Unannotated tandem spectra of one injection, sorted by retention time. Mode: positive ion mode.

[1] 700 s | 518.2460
391.3366  0.11
390.3333  0.53
377.3211  0.19
376.3177  1.00
368.3517  0.15
336.3253  0.11

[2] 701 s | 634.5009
634.4991  1.00
377.3205  0.17
376.3172  0.86
281.1712  0.14

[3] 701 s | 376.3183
376.3198  1.00
320.1483  0.12
319.1467  0.03
275.0475  0.01
264.0878  0.02
263.0845  0.01
165.1265  0.01
130.0515  0.01
84.0180  0.01
74.0532  0.01
59.9298  0.01

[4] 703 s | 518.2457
430.8318  0.06
390.3330  0.61
376.3176  1.00
368.3499  0.15
336.3282  0.11
231.8711  0.05

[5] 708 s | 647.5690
647.5673  1.00
588.2098  0.01
527.3945  0.02
525.5162  0.01
519.3734  0.01
465.4825  0.01
442.3154  0.01
385.1804  0.01
379.0277  0.01
323.0016  0.01
127.8488  0.01
98.9270  0.01
91.9514  0.01
75.0498  0.01
74.1074  0.01
71.9514  0.05
71.9260  0.01

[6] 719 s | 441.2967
441.3014  1.00
382.7599  0.01
324.3257  0.02
315.1556  0.17
248.1686  0.01
244.2510  0.01
189.0151  0.02
171.0041  0.03
159.9258  0.01
142.9379  0.02
125.1013  0.01
110.9959  0.01
107.8817  0.01
102.9197  0.01
97.8909  0.01
91.9024  0.01
64.0665  0.01
61.9567  0.01

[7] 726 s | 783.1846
783.1834  1.00
726.8778  0.02
556.6353  0.02
526.2004  0.02
460.4496  0.01
388.2414  0.03
378.3335  0.02
315.0488  0.02
303.1988  0.02
257.7445  0.02
240.0997  0.01
226.2003  0.01
165.2156  0.01
138.1611  0.01
128.0704  0.01
108.0270  0.01
95.0194  0.02
87.0194  0.05
86.9086  0.03
75.8885  0.01
71.0851  0.01
69.0863  0.01
68.0515  0.01

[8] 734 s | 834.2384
418.9932  0.09
417.0327  0.10
415.0366  0.10
375.0764  0.11
373.0795  0.18
361.0251  0.32
360.0283  0.20
359.0274  0.42
357.0671  0.58
356.0697  0.40
355.0689  0.78
346.9741  0.09
344.9745  0.17
303.0191  0.14
301.0582  0.46
300.0619  0.39
299.0608  1.00
285.0081  0.22
241.0916  0.19
240.0947  0.27
239.0943  0.88
226.0427  0.10
225.0423  0.27
221.0832  0.14
168.0543  0.09
167.0549  0.58
149.0442  0.20
91.0569  0.30

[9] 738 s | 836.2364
375.0778  0.22
362.0288  0.16
361.0249  0.54
360.0276  0.21
359.0687  0.22
359.0305  0.30
358.0677  0.37
357.0663  1.00
356.0707  0.50
355.0693  0.61
346.9725  0.18
303.0597  0.18
302.0580  0.21
301.0584  0.98
300.0615  0.60
299.0605  0.84
287.0092  0.21
242.0947  0.14
241.0918  0.56
240.0955  0.38
239.0943  0.70
227.0407  0.16
225.0427  0.30
169.0525  0.17
168.0556  0.14
167.0549  0.62
149.0438  0.18
91.0569  0.39

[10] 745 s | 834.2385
420.9916  0.09
417.0338  0.12
415.0360  0.09
375.0771  0.12
374.0803  0.08
373.0793  0.16
361.0252  0.29
360.0279  0.20
359.0272  0.44
357.0666  0.58
356.0695  0.42
355.0688  0.79
346.9727  0.10
344.9750  0.13
303.0188  0.12
301.0583  0.39
300.0616  0.34
299.0609  1.00
285.0086  0.20
268.9776  0.10
241.0912  0.21
240.0948  0.23
239.0942  0.74
225.0423  0.27
221.0835  0.15
167.0548  0.54
149.0444  0.17
91.0569  0.29

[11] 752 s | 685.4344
685.4333  1.00
670.4122  0.01

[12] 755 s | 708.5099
663.4548  0.05
607.3887  0.35
551.3262  0.96
495.2638  1.00
439.2012  0.08
55.0294  0.05

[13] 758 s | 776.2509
551.2974  0.10
422.2853  0.40
377.3219  0.11
376.3182  0.20
375.0786  0.15
374.0824  0.13
373.0804  0.19
361.0265  0.48
360.0280  0.31
359.0266  0.49
357.0674  0.85
356.0714  0.45
355.0689  1.00
303.0180  0.12
301.0591  0.30
300.0611  0.23
299.0612  0.70
286.0102  0.11
285.0087  0.31
281.0502  0.11
268.9779  0.15
266.1715  0.18
252.1548  0.12
227.0395  0.10
225.0413  0.14
223.0625  0.29
167.0542  0.23
91.0570  0.61

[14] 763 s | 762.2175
419.0331  0.10
417.0339  0.20
363.0227  0.23
362.0258  0.27
361.0253  0.88
360.0275  0.36
359.0652  0.09
359.0277  0.39
357.0657  0.23
348.9732  0.11
346.9754  0.18
344.9763  0.10
303.0574  0.23
302.0598  0.37
301.0583  1.00
300.0610  0.54
299.0606  0.81
241.0912  0.30
240.0951  0.23
239.0938  0.39
227.0384  0.17
226.0427  0.10
225.0424  0.21
169.0513  0.29
168.0541  0.15
167.0548  0.77
149.0439  0.24
91.0568  0.39

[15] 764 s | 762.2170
419.0360  0.11
418.0394  0.09
417.0346  0.18
363.0235  0.20
362.0257  0.25
361.0251  0.70
360.0280  0.26
359.0288  0.28
358.0695  0.09
357.0682  0.21
355.0715  0.10
346.9738  0.16
303.0545  0.21
302.0592  0.28
301.0584  1.00
300.0612  0.55
299.0606  0.84
241.0907  0.28
240.0943  0.19
239.0938  0.35
227.0407  0.17
226.0427  0.10
225.0414  0.22
169.0512  0.24
168.0550  0.21
167.0546  0.67
149.0439  0.18
91.0569  0.38

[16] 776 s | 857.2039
857.2025  1.00
787.5139  0.02
733.6263  0.02
624.4152  0.03
602.5234  0.08
601.5211  0.03
592.3298  0.03
588.5042  0.05
578.5286  0.04
574.4908  0.04
560.4684  0.14
559.4720  0.06
396.9825  0.03
388.7535  0.02
324.9109  0.02
322.9352  0.02
291.2309  0.02
199.0380  0.02
188.8463  0.02
95.9231  0.02
93.1229  0.02

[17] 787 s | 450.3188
450.3182  0.99
404.3123  0.09
360.3228  1.00
358.3073  0.20
50.0355  0.05

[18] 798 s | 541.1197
541.1188  1.00
491.1238  0.02
348.9908  0.02
337.1393  0.04
322.2559  0.02
311.2942  0.05
301.3132  0.02
293.1693  0.01
285.9471  0.01
284.2912  0.04
283.2836  0.03
279.0265  0.02
264.7294  0.02
256.2633  0.04
220.1150  0.02
151.0127  0.02
146.1230  0.02
135.9779  0.01
118.9059  0.01
96.9204  0.01
93.0246  0.01
59.0710  0.02

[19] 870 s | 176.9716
176.9716  0.47
171.9474  0.11
169.9765  0.31
167.0222  0.64
159.0797  0.31
156.9614  0.11
153.9365  0.61
152.0863  0.13
149.0951  0.27
149.0588  0.13
149.0228  1.00
149.0116  0.77
146.9608  0.88
141.1173  0.11
135.1671  0.11
129.9169  0.12
128.9500  0.77
88.9681  0.13
82.9894  0.09

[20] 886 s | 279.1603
279.1606  0.33
255.8828  0.19
235.9303  0.13
230.1976  0.11
219.0570  0.13
191.1069  0.21
191.0698  0.13
177.0913  0.13
149.0232  1.00
144.9935  0.12
117.8641  0.13

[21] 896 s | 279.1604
279.1630  0.36
242.1763  0.14
233.1187  0.32
219.1015  0.16
219.0562  0.16
214.7530  0.17
177.0161  0.14
149.0229  1.00
89.9055  0.14
75.0212  0.14

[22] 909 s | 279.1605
279.1627  0.52
261.1100  0.26
233.1164  0.41
219.1021  0.38
215.1067  0.24
173.0962  0.32
167.0338  0.35
149.0233  1.00
119.1369  0.22
85.8938  0.20
60.0293  0.18

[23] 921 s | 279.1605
279.1622  0.49
275.7898  0.19
261.1487  0.40
261.1121  0.49
235.1301  0.21
233.1167  0.27
219.1011  0.66
215.1075  0.35
205.0851  0.29
191.1050  0.20
191.0692  0.37
187.1110  0.22
163.9089  0.17
149.0227  1.00
125.9810  0.19
120.9084  0.23
98.0007  0.17
76.0195  0.18
58.9674  0.17

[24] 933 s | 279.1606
279.1622  0.33
261.1111  0.41
219.1012  0.59
205.1227  0.32
201.0899  0.44
187.1119  0.22
177.0542  0.21
173.0957  0.27
167.0332  0.25
163.1109  0.25
149.0234  1.00
117.9960  0.23
50.0045  0.20

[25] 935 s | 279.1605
279.1644  0.54
233.1169  0.45
219.1015  0.57
204.0434  0.40
191.1062  0.54
191.0710  0.31
176.9929  0.30
167.0336  0.46
149.0230  1.00
144.1007  0.26
129.0176  0.29

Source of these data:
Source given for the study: environmental samples
Mass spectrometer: Q Exactive
Setting: Eastern Tropical North Pacific, deep water (>500 m)
Material: deep seawater dissolved organic matter
Title: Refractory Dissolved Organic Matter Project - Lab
